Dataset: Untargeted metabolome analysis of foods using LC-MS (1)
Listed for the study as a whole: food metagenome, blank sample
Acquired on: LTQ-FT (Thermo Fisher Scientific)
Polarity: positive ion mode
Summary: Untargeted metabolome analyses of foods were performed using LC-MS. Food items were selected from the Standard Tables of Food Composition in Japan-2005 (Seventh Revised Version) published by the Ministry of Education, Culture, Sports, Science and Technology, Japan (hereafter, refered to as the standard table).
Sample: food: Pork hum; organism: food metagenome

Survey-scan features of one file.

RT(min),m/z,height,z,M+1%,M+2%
41.25,959.960,1.1e5,2,102,-
41.25,751.406,5.4e4,-,-,-
41.28,1217.564,9.9e4,2,128,-
41.28,624.996,6.9e4,3,100,-
41.31,728.701,1.0e5,3,85,-
41.34,767.374,6.6e4,-,-,-
41.34,767.623,6.3e4,-,-,-
41.34,781.102,5.5e4,-,-,-
41.37,989.285,1.1e5,-,-,-
41.37,989.484,9.6e4,-,-,-
41.37,1028.171,8.9e4,3,138,-
41.37,900.081,7.7e4,3,168,-
41.37,780.853,5.3e4,-,-,-
41.37,935.471,5.2e4,2,105,-
41.40,989.685,1.4e5,-,-,-
41.40,989.885,8.1e4,-,-,-
41.40,749.355,5.4e4,-,-,-
41.43,736.817,7.5e4,-,-,-
41.43,794.869,7.5e4,2,76,-
41.43,990.085,6.1e4,-,-,-
41.43,785.208,5.5e4,-,-,-
41.46,736.217,1.9e5,-,-,-
41.46,736.417,1.9e5,-,-,-
41.46,613.515,1.1e5,3,137,-
41.46,785.437,6.5e4,-,-,-
41.49,613.682,2.0e5,3,80,-
41.49,736.017,1.1e5,1,42,-
41.49,897.689,7.5e4,-,-,-
41.49,1103.856,6.9e4,3,178,-
41.49,399.260,6.7e4,-,-,-
41.49,749.857,6.5e4,-,-,-
41.49,856.953,6.3e4,2,61,-
41.49,920.020,5.3e4,2,68,-
41.51,613.957,1.4e5,-,-,-
41.51,604.355,1.4e5,1,27,-
41.51,736.619,1.3e5,-,-,-
41.51,833.231,9.0e4,1,35,-
41.51,840.963,8.5e4,2,71,-
41.51,944.997,8.3e4,-,-,-
41.51,614.157,7.7e4,-,-,-
